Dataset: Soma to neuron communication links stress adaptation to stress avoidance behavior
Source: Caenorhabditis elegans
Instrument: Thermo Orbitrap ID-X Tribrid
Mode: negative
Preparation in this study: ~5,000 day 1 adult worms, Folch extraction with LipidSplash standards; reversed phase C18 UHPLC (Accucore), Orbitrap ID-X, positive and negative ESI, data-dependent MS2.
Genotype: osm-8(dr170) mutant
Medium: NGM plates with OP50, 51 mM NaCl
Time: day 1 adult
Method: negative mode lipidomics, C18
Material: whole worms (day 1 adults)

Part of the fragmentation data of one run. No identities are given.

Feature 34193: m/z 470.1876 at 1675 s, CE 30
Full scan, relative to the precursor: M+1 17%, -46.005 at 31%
51.8629,24
53.0866,29
56.8521,23
61.9885,100
62.1610,22
73.4512,22
82.6539,20
110.3182,21
181.5143,23
327.9817,27
431.6230,23

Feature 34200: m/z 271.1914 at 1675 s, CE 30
57.0349,100
271.1910,96

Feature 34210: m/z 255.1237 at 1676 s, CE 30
173.0456,100

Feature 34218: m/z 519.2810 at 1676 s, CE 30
57.0347,59
59.0136,100
100.9337,88
158.9760,71

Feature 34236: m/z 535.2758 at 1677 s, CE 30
61.9883,100
62.3686,57
100.9335,85
126.1990,70
473.5487,57

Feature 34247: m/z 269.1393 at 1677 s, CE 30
145.1042,100

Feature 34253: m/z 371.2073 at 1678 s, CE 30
55.8949,53
59.0138,100
62.9937,53
107.0408,51
143.0291,56
244.0879,61
277.1580,55
315.9759,51
371.2047,57

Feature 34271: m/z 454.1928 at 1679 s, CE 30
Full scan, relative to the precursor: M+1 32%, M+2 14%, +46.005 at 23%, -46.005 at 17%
61.9883,100
64.0007,20
153.1463,19
238.7871,18
427.7802,22

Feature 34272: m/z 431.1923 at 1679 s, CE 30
59.0140,100
61.0290,27
87.0086,39
94.8569,25

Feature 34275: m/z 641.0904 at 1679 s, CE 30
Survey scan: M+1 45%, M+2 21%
100.9337,100
117.8781,53
158.9759,60
173.0260,56
445.2893,46
501.2567,43
596.1508,49
596.2744,45

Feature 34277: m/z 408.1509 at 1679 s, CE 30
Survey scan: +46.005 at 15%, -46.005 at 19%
61.9884,100
80.0916,22
83.9774,22
115.8691,25
169.9694,25

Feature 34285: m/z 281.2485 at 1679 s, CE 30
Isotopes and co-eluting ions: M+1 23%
281.1826,1
281.2486,100
281.3304,1

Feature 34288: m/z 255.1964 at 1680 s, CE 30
255.1232,1
255.1621,1
255.1971,12
255.2325,100
255.2605,2

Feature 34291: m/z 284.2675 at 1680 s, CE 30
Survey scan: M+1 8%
86.9702,8
87.0091,8
104.0600,9
194.8673,9
247.1480,8
284.2677,100

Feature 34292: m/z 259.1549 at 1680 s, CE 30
59.0140,97
87.0088,100
99.0457,27
143.0718,49
179.9988,27
259.1567,78

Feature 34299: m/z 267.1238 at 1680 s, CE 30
56.5318,97
99.8552,100
125.2215,93

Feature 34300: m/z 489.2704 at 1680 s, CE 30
56.9791,57
59.0142,77
100.9336,79
158.9758,100
207.2013,63
294.8417,57

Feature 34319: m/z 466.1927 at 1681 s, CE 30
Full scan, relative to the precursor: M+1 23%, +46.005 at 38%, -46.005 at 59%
61.9884,100
76.7467,36
92.4081,27
100.4021,29
108.1686,27
152.9639,28
256.8354,26

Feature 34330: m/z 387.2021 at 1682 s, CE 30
59.0139,100
60.8924,29
129.0698,29
141.0172,57
387.2048,67

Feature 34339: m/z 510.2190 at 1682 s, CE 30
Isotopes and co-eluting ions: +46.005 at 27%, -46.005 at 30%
61.9882,100
64.2003,20
80.3152,23
101.3182,22
111.4277,21
139.4052,20
277.4359,20
354.8767,20
471.2666,20

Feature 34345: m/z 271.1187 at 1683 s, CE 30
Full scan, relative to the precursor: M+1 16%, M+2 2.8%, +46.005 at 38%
183.1034,28
271.1205,100

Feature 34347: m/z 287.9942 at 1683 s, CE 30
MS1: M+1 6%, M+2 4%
59.0138,100
157.1025,10
227.9739,9

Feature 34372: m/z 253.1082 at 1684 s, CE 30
50.0143,38
209.1553,100

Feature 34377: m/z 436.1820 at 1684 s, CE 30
54.8273,21
61.9884,100
62.2549,23
72.8620,22
127.3902,28
192.4719,21
242.5898,25

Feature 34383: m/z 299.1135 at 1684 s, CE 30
59.0140,15
90.9621,9
174.9937,12
217.0026,100

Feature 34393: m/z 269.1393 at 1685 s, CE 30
143.0726,100

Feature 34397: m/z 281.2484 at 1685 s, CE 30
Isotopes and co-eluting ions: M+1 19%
281.1826,1
281.2485,100
281.3304,1

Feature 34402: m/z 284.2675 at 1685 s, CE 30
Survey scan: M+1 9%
52.1397,8
75.5849,9
92.0780,8
112.2676,10
131.7096,9
158.2358,10
284.2673,100

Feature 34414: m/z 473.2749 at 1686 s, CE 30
57.0346,55
59.0138,100
61.9883,40
84.0579,34
93.8841,37
164.1662,36
204.1817,33
473.2766,48

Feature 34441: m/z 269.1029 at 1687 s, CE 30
68.9351,100

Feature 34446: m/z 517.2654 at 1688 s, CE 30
59.0136,94
240.0694,91
340.2497,74
399.6987,100

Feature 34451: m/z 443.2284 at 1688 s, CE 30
59.0139,100
61.9883,57
136.0169,40
285.9014,36
350.8638,39
368.3363,37
427.8889,37

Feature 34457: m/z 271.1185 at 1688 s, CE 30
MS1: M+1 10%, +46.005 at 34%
209.1155,28
271.1200,100

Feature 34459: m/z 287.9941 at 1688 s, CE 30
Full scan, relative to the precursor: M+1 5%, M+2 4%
59.0138,100
62.9877,11
227.9713,19

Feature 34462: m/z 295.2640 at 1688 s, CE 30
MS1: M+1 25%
52.8622,15
57.6137,16
268.2728,16
268.6510,17
295.2653,100

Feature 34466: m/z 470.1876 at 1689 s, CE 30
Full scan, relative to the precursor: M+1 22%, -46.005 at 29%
53.4220,24
61.9880,100
69.8176,20
83.3556,20
89.9724,23
111.6612,21
163.3192,22
261.3656,21

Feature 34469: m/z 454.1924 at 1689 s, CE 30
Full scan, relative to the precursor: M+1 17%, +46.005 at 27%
51.5340,20
52.7719,19
61.9885,100
98.3361,21
174.2215,22

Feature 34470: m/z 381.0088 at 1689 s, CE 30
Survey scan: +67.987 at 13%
61.9882,38
71.0946,20
217.0028,100
229.8277,20

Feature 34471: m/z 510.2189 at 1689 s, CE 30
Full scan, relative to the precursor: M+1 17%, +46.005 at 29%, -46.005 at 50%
55.7308,28
61.9883,100
81.5492,22
95.9401,27
104.4716,26
393.3112,23

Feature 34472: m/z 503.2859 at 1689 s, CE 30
59.0138,100
61.9884,57
69.0173,54
70.0698,53
158.9760,90

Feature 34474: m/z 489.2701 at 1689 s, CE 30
57.0345,80
61.9881,100
150.0802,96
423.4011,76

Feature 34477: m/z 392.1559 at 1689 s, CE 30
61.9883,100
217.0051,49
217.7620,40
243.0759,38

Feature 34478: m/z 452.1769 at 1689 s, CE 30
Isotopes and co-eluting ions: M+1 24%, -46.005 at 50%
61.9883,100
92.0578,19
336.5393,22

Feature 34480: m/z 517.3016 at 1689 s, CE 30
59.0138,100
61.9883,96
98.0545,60
100.9333,92
116.9109,59
159.0228,56
179.7875,54
209.8405,47
397.9025,55

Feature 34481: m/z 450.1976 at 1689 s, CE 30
61.9884,100
101.1393,29
202.9891,27
347.8633,23

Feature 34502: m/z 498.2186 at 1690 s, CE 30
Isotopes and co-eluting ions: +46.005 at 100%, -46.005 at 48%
61.9883,100
67.9923,29
108.0315,30
133.0122,27
191.2091,25
288.0271,26
313.1356,28
324.1864,32
431.1620,27

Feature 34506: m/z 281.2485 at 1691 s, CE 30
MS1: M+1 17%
281.1409,1
281.1830,1
281.2487,100
281.3110,1
281.3308,1

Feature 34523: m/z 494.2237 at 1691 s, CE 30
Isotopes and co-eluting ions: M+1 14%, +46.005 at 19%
61.9882,100
86.3830,17
140.2975,20
324.9007,19
450.7745,18

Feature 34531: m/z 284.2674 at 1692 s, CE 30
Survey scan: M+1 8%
94.6883,9
117.7971,9
124.6635,8
143.0713,9
167.7428,8
179.7019,8
284.2675,100

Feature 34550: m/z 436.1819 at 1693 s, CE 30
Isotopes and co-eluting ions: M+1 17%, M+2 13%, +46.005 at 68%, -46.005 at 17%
61.9883,100
67.8599,25
153.4201,21
158.0940,23
170.8396,20

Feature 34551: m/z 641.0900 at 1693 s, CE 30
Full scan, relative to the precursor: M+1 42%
75.9821,52
83.9748,56
94.9972,73
104.9370,61
119.0029,65
136.8214,57
158.9756,100
173.0254,95
445.8875,59
572.4197,56

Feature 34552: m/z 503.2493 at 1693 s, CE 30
59.0138,100
61.9885,85
85.8752,72
87.0089,76
100.9336,91

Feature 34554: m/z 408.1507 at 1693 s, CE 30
61.9884,100
178.0754,32
228.0240,34

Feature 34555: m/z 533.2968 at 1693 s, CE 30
87.0088,87
100.9336,88
158.9755,100
211.7740,67

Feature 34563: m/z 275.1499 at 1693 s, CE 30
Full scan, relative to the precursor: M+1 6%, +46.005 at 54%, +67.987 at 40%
51.8597,50
59.0137,100
74.3700,51
174.6529,58
275.1483,98

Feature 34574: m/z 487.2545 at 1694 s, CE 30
59.0137,100
61.9887,84
308.2567,81
370.2262,81

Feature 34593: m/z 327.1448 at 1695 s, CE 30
59.0138,100
327.1441,41

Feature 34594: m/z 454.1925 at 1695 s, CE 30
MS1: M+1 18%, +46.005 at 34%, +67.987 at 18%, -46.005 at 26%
61.9881,100
82.0430,21
230.7906,19
282.2274,20

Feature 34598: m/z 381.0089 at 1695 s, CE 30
60.4515,21
61.9882,28
82.3271,19
103.2983,23
201.9776,20
217.0036,100

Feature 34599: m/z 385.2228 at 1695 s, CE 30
50.0477,44
59.0140,100
91.6594,40
100.7464,39
345.1150,44
359.5229,47

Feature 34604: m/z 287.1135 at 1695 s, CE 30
59.0138,100
73.9867,20
86.9971,19
87.0087,22
287.1154,57

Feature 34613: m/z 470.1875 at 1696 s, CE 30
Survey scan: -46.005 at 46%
61.9883,100
83.3720,18
129.2886,21
274.2238,20

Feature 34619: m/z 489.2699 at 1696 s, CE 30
59.0139,100
87.0090,69
147.9167,65

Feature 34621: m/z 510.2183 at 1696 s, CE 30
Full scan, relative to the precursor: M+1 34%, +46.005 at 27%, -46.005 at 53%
56.1689,19
61.9883,100
88.9243,20
89.2815,21
99.4089,19
190.3612,19
388.9551,21

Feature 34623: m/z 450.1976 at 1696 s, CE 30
61.9884,100
84.4974,22
140.4150,25
215.0635,23
318.6357,25

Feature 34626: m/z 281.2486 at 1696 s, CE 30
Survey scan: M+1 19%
87.0085,1
281.2487,100

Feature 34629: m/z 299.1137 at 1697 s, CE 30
54.9728,8
59.0139,14
145.0272,8
217.0029,100
252.9603,9

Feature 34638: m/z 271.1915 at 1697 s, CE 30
87.0088,100
271.1908,80

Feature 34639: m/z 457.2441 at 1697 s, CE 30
59.0136,100
61.9885,66
75.9207,42
217.0032,51

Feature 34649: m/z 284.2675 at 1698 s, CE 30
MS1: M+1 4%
54.2816,10
59.4817,9
79.6403,11
121.6838,11
135.9176,10
150.9056,10
284.2681,100

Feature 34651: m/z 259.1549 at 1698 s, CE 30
59.0138,78
87.0089,100
259.1567,76

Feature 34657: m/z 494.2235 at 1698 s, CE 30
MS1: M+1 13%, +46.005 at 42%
54.0361,24
61.9884,100
100.9556,22
160.8204,25

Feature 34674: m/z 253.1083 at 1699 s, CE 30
59.0137,32
109.1195,32
153.9525,33
164.9142,30
209.1561,100

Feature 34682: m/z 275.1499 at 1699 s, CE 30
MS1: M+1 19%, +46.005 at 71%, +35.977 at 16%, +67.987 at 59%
59.0138,100
87.0088,40
99.0444,33
143.0714,39
151.1039,32
165.1612,29
215.0932,32
275.1520,96
